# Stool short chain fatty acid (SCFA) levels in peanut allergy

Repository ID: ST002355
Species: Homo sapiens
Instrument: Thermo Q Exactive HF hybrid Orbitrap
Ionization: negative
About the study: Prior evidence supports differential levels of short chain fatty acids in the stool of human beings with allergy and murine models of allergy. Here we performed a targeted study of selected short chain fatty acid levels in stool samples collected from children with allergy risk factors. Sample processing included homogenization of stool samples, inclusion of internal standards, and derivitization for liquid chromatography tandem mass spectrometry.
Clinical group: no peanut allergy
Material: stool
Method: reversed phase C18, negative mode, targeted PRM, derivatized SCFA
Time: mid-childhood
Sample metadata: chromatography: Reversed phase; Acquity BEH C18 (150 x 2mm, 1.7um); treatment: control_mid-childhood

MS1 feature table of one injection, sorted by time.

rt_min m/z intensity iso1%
8.16 159.893 7.0e3 -
8.16 371.153 6.4e3 -
8.16 215.092 6.1e3 -
8.16 234.158 6.0e3 -
8.16 255.822 4.7e3 -
8.16 362.172 1.6e4 -
8.16 388.891 1.1e4 -
8.16 321.904 1.0e4 -
8.16 292.909 8.7e3 -
8.16 188.932 7.8e3 -
8.16 187.133 7.5e3 -
8.16 156.915 5.9e3 -
8.16 301.918 1.7e4 -
8.16 293.885 1.4e4 -
8.16 244.985 9.2e3 -
8.16 230.766 9.0e3 -
8.16 245.160 8.8e3 -
8.16 298.887 8.6e3 -
8.16 257.103 8.3e3 -
8.16 339.200 8.2e3 -
8.16 243.124 6.9e3 -
8.17 265.109 1.5e4 -
8.17 181.937 1.1e4 -
8.17 379.156 1.1e4 -
8.17 240.911 1.1e4 -
8.17 282.950 1.0e4 -
8.17 362.875 8.0e3 -
8.17 227.038 7.0e3 -
8.17 317.056 1.6e4 -
8.17 298.943 1.5e4 -
8.17 174.914 1.5e4 -
8.17 365.140 1.2e4 -
8.17 228.125 1.1e4 -
8.17 292.034 8.7e3 -
8.17 364.134 6.8e3 -
8.17 385.939 5.9e3 -
8.18 320.891 1.3e4 -
8.18 166.014 1.3e4 -
8.18 393.172 9.7e3 -
8.18 290.874 9.0e3 -
8.18 325.112 8.8e3 -
8.19 317.951 1.7e4 -
8.19 334.911 2.2e4 -
8.19 401.028 1.5e4 -
8.19 170.985 1.3e4 -
8.20 334.025 2.0e4 -
8.20 325.032 1.7e4 -
8.20 176.951 1.6e4 -
8.20 263.157 1.6e4 -
8.20 324.999 1.6e4 -
8.20 227.565 1.5e4 -
8.20 420.012 1.4e4 -
8.20 327.001 1.4e4 -
8.20 459.158 1.1e4 -
8.21 305.034 2.2e4 -
8.21 361.082 1.8e4 -
8.21 314.874 1.8e4 -
8.21 307.031 1.8e4 -
8.21 333.035 1.7e4 -
8.21 199.058 1.6e4 -
8.21 469.913 1.5e4 -
8.21 179.980 1.4e4 -
8.21 464.879 1.1e4 -
8.21 309.870 8.9e3 -
8.21 301.123 2.2e4 -
8.21 368.035 2.0e4 -
8.21 211.128 2.0e4 -
8.21 174.996 1.8e4 -
8.21 313.123 1.7e4 -
8.21 228.960 1.6e4 -
8.21 436.022 1.6e4 -
8.21 225.572 1.4e4 -
8.21 400.014 1.4e4 -
8.21 341.155 1.3e4 -
8.21 181.016 1.1e4 -
8.22 390.131 2.1e4 -
8.22 361.998 1.8e4 -
8.22 216.937 1.6e4 -
8.22 228.963 1.8e4 -
8.22 357.186 1.5e4 -
8.22 322.914 1.4e4 -
8.22 307.891 1.2e4 -
8.22 159.981 9.9e3 -
8.22 340.103 1.6e4 -
8.22 172.936 1.5e4 -
8.22 244.947 1.4e4 -
8.22 181.917 1.3e4 -
8.22 156.894 9.6e3 -
8.23 343.867 1.7e4 -
8.23 154.014 1.2e4 -
8.23 475.209 1.2e4 -
8.23 260.078 1.8e4 -
8.23 323.909 1.6e4 -
8.23 434.999 1.1e4 -
8.23 233.946 8.6e3 -
8.24 154.918 1.7e4 -
8.24 361.872 2.1e4 -
8.24 394.891 1.5e4 -
8.24 230.766 1.3e4 -
8.24 277.877 1.2e4 -
